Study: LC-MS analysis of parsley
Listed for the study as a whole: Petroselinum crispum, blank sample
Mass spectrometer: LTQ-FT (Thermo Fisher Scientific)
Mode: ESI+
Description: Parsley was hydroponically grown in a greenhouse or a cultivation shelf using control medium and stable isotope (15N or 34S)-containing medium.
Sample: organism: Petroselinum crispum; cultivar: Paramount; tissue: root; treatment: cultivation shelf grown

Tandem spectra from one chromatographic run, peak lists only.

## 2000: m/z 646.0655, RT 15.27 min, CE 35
Peak m/z      Relative (%)
===========================
609.421       8
582.041       10
514.224       5
512.503       25
463.337       6
454.035       27
453.193       100
444.853       5
438.190       43
437.224       20
434.985       14
423.204       26
420.067       12
418.848       4
358.971       5
345.184       7

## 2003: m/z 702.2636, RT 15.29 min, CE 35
Peak m/z      Relative (%)
===========================
684.118       22
628.710       13
536.261       100
511.447       17
461.715       22
457.027       44
450.220       26
415.950       23
359.267       45

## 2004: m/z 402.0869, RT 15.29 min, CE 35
Peak m/z      Relative (%)
===========================
384.758       12
383.774       12
366.170       9
357.394       9
356.062       11
348.000       7
339.942       7
338.930       100
331.101       7
320.790       76
313.140       9
279.063       7
276.057       4
264.103       11
222.168       7
204.933       86
186.996       6
179.892       6
145.064       5
138.963       19
136.051       6
126.980       7

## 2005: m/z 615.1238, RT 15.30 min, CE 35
Peak m/z      Relative (%)
===========================
423.151       100
407.163       40
405.049       12

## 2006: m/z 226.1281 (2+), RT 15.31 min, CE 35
Peak m/z      Relative (%)
===========================
208.824       100
208.140       18
162.913       10

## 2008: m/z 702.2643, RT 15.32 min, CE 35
Peak m/z      Relative (%)
===========================
684.243       9
625.326       12
621.147       20
536.095       100
528.126       8
519.992       45
510.295       27
466.044       7
442.032       18

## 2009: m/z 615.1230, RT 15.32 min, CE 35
Peak m/z      Relative (%)
===========================
423.169       100
407.143       41
405.071       12

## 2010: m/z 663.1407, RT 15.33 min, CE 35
Peak m/z      Relative (%)
===========================
645.361       7
626.839       7
533.303       5
501.199       5
472.188       7
471.103       11
455.186       100
437.173       5
390.910       7
366.027       5

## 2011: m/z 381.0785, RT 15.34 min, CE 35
Peak m/z      Relative (%)
===========================
364.116       32
363.101       21
346.145       8
261.057       4
260.006       5
253.193       12
252.257       16
220.101       11
219.034       65
215.992       8
202.074       7
200.942       100

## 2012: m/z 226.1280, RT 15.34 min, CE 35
Peak m/z      Relative (%)
===========================
210.058       8
198.180       10
192.941       7
191.048       4
184.981       16
180.127       33
166.051       6
162.843       100
148.033       5
144.958       8
119.967       10

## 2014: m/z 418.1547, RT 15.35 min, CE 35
Peak m/z      Relative (%)
===========================
400.213       100
398.868       6
383.116       6
381.034       8
374.082       32
371.056       5
366.203       7
362.686       8
361.377       10
356.387       10
351.784       9
346.192       6
341.153       6
333.244       7
328.027       26
327.095       26
314.046       10
312.309       5
302.262       9
170.137       20
151.975       11

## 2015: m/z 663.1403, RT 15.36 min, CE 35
Peak m/z      Relative (%)
===========================
551.577       6
527.242       6
471.101       6
463.093       10
455.078       100
437.126       13
419.164       5
286.883       5

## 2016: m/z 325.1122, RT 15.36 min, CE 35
Peak m/z      Relative (%)
===========================
269.152       21
268.156       100

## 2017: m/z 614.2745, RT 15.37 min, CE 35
Peak m/z      Relative (%)
===========================
596.237       18
595.444       25
583.204       42
541.904       33
538.603       19
534.849       36
529.992       29
525.618       11
517.061       23
508.837       44
484.872       28
481.454       25
480.037       6
463.987       17
454.372       10
452.850       40
452.231       55
443.450       100
439.056       14
422.403       20
409.103       88
377.824       23
374.359       15
367.004       6
356.214       14
355.303       11
309.252       17
295.183       8
265.223       10

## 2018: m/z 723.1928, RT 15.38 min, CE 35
Peak m/z      Relative (%)
===========================
705.413       100
704.598       23
644.007       21
560.580       63
381.186       42

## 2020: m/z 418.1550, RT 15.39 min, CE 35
Peak m/z      Relative (%)
===========================
401.177       13
400.307       100
399.686       35
397.782       16
383.228       5
374.694       9
374.069       45
372.104       16
352.252       16
351.155       16
345.979       7
337.145       29
333.172       4
328.132       6
314.101       12
311.352       9
307.059       5
301.963       7
270.298       11
256.288       7
186.844       4
170.050       17
134.135       4

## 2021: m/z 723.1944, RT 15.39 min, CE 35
Peak m/z      Relative (%)
===========================
530.798       100
411.231       84
341.161       37
303.150       44

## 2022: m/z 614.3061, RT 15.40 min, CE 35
Peak m/z      Relative (%)
===========================
596.341       61
586.366       20
541.144       48
518.066       86
500.397       22
485.323       26
484.231       94
451.881       17
443.201       100
440.252       50
422.217       21
409.956       39
408.969       100
404.125       26
388.095       66
381.153       24
380.207       18
340.685       12
272.148       9
270.734       32

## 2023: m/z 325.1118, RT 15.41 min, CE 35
Peak m/z      Relative (%)
===========================
269.178       20
268.189       100

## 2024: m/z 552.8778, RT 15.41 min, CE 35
Peak m/z      Relative (%)
===========================
543.460       14
535.170       11
534.210       10
473.373       5
465.238       5
455.277       100
454.521       24
424.073       6
422.979       28
361.125       9
345.052       16
341.252       18
318.179       5
294.115       4

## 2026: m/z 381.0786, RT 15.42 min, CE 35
Peak m/z      Relative (%)
===========================
363.074       100
362.130       9
345.132       10
337.075       20
336.095       10
319.057       9
306.144       5
305.202       6
290.801       4
276.995       8
275.047       9
252.245       6
251.082       30
247.064       5
219.074       39
201.023       38

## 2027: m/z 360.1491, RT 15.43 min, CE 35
Peak m/z      Relative (%)
===========================
343.867       72
343.013       93
342.331       21
326.029       100
324.742       43
317.116       5
315.067       5
307.946       8
290.091       15
289.085       7
271.030       8
258.754       5
227.990       6
199.117       8
198.095       6
180.174       5
133.074       4

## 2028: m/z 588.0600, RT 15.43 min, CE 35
Peak m/z      Relative (%)
===========================
570.300       14
544.144       99
537.986       5
468.081       4
455.078       7
439.225       9
426.055       63
425.055       100
407.894       27
407.083       47
396.060       17
395.125       70
389.880       12
389.042       9
382.003       18
377.208       4
364.987       32
335.330       5
305.964       5
304.972       16
288.010       5
286.854       8
275.210       10

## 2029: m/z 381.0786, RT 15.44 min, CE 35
Peak m/z      Relative (%)
===========================
364.085       58
363.026       38
346.190       8
338.057       23
336.321       5
320.292       5
291.256       4
266.179       7
259.851       7
234.259       12
220.051       22
218.964       100
216.038       4
202.100       14
201.058       98

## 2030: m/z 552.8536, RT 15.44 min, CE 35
Peak m/z      Relative (%)
===========================
533.913       7
491.103       7
487.720       5
455.186       100
437.154       4
424.064       13
423.221       88
381.224       6
345.089       9
341.317       10
275.286       4

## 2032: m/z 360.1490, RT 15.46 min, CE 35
Peak m/z      Relative (%)
===========================
342.868       68
342.124       13
324.938       100
324.111       14
306.988       9
306.344       6
289.048       16
276.919       6
258.848       5
198.134       5
180.031       6
162.949       5
144.877       4
126.964       5

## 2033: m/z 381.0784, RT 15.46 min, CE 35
Peak m/z      Relative (%)
===========================
362.923       100
344.971       18
337.083       26
336.025       9
319.257       7
306.230       4
304.986       5
274.965       11
252.129       6
251.056       32
246.975       12
233.917       4
233.019       5
219.021       37
201.070       31
148.060       4

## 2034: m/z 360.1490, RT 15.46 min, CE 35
Peak m/z      Relative (%)
===========================
344.017       46
343.120       100
342.366       11
325.995       78
325.130       59
324.382       23
308.227       6
290.061       19
288.976       10
199.000       5

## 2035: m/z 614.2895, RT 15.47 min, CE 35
Peak m/z      Relative (%)
===========================
595.892       58
569.945       22
568.044       25
485.065       35
480.143       54
467.339       22
439.076       30
409.136       100
358.161       7
356.977       14
334.132       21
324.226       15
302.965       8
270.921       8
248.771       13

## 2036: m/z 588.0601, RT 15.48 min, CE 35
Peak m/z      Relative (%)
===========================
570.082       43
569.262       22
552.276       5
544.159       100
454.243       8
453.416       7
439.274       5
426.053       63
425.114       89
408.179       26
407.212       69
396.003       10
395.207       40
390.153       11
388.866       8
382.129       26
379.160       9
366.013       10
365.016       15
344.792       5
340.886       4
335.946       6
334.967       18
318.137       5
316.862       5
305.815       10
305.078       13
300.891       5
275.136       5
244.071       6
233.875       4

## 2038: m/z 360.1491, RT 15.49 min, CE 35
Peak m/z      Relative (%)
===========================
342.777       83
324.905       100
324.230       24
307.037       11
288.946       21
276.707       6
259.084       4
198.102       6
180.048       7
163.026       6
127.031       5

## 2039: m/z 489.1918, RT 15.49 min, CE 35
Peak m/z      Relative (%)
===========================
486.572       10
471.906       24
471.236       95
469.159       32
458.963       13
455.494       14
451.043       15
428.830       19
425.694       100
417.991       15
407.735       95
401.251       9
399.185       35
376.748       57
370.286       23
369.305       9
340.772       56
334.062       21
330.132       10
327.021       8
297.085       38
295.886       22
277.194       27
267.235       17
249.818       53
214.171       9
180.796       11
147.060       48

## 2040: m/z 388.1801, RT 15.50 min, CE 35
Peak m/z      Relative (%)
===========================
370.931       32
370.132       23
369.218       7
344.067       38
330.200       5
325.027       100
299.921       8
225.986       6
208.944       63
182.023       5
163.079       22
144.854       12

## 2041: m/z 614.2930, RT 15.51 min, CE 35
Peak m/z      Relative (%)
===========================
595.757       48
578.328       12
546.593       39
523.492       11
516.164       26
485.109       67
484.364       17
439.935       25
435.268       22
434.484       15
429.119       70
422.026       86
419.870       74
408.939       100
407.027       21
356.989       23
355.151       56
341.873       11
332.279       15
323.170       21
318.121       12
295.266       16
270.862       8

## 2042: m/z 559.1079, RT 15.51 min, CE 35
Peak m/z      Relative (%)
===========================
541.308       57
540.586       56
523.463       11
522.260       11
469.081       8
468.195       6
461.483       6
460.859       7
454.711       17
426.927       6
425.226       66
423.755       8
397.201       85
396.097       100
395.022       10
379.152       92
377.980       41
366.814       14
361.155       22
360.170       8
351.118       19
341.918       11
336.186       19
335.240       9
330.892       7
315.994       8
307.198       25
306.093       10
305.066       8
289.092       12
288.253       10
274.898       7
273.183       12
272.290       13
228.752       7
193.933       6

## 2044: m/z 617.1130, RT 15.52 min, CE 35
Peak m/z      Relative (%)
===========================
599.069       57
571.405       7
554.662       5
483.066       4
455.295       25
437.214       6
436.145       4
425.161       100
424.121       24
423.257       10
409.065       40
408.011       45
407.129       18
405.253       8
397.145       4
389.692       7
379.175       9
333.287       6
277.046       6

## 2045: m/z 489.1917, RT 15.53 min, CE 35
Peak m/z      Relative (%)
===========================
471.053       51
469.323       19
426.372       57
425.130       44
422.274       39
417.198       8
408.035       13
399.283       20
387.475       38
385.255       33
379.194       8
369.231       8
360.323       7
359.120       23
282.267       9
264.173       38
261.107       17
248.951       80
232.083       18
230.923       100
147.943       37
147.083       30
145.834       17

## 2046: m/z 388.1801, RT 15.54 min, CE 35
Peak m/z      Relative (%)
===========================
371.222       13
370.311       36
369.664       10
344.095       30
342.242       7
325.979       7
324.926       91
323.906       5
299.875       17
283.703       4
256.021       7
225.873       4
208.871       100
182.058       7
164.159       4
163.002       26
144.983       19

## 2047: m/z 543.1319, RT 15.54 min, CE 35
Peak m/z      Relative (%)
===========================
438.808       5
381.181       100
363.058       49
351.209       5
335.060       8

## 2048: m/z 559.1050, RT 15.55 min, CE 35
Peak m/z      Relative (%)
===========================
541.231       82
540.127       32
518.099       6
494.792       6
468.276       15
461.179       13
429.764       4
425.139       71
424.478       6
423.279       11
414.429       10
397.185       100
396.182       35
395.361       30
379.080       67
378.182       56
377.171       32
366.822       24
361.122       20
360.052       6
350.971       6
336.830       17
306.910       24
300.900       6
289.233       10
288.237       6
277.018       10
273.110       5
205.195       7
200.838       4
194.165       6
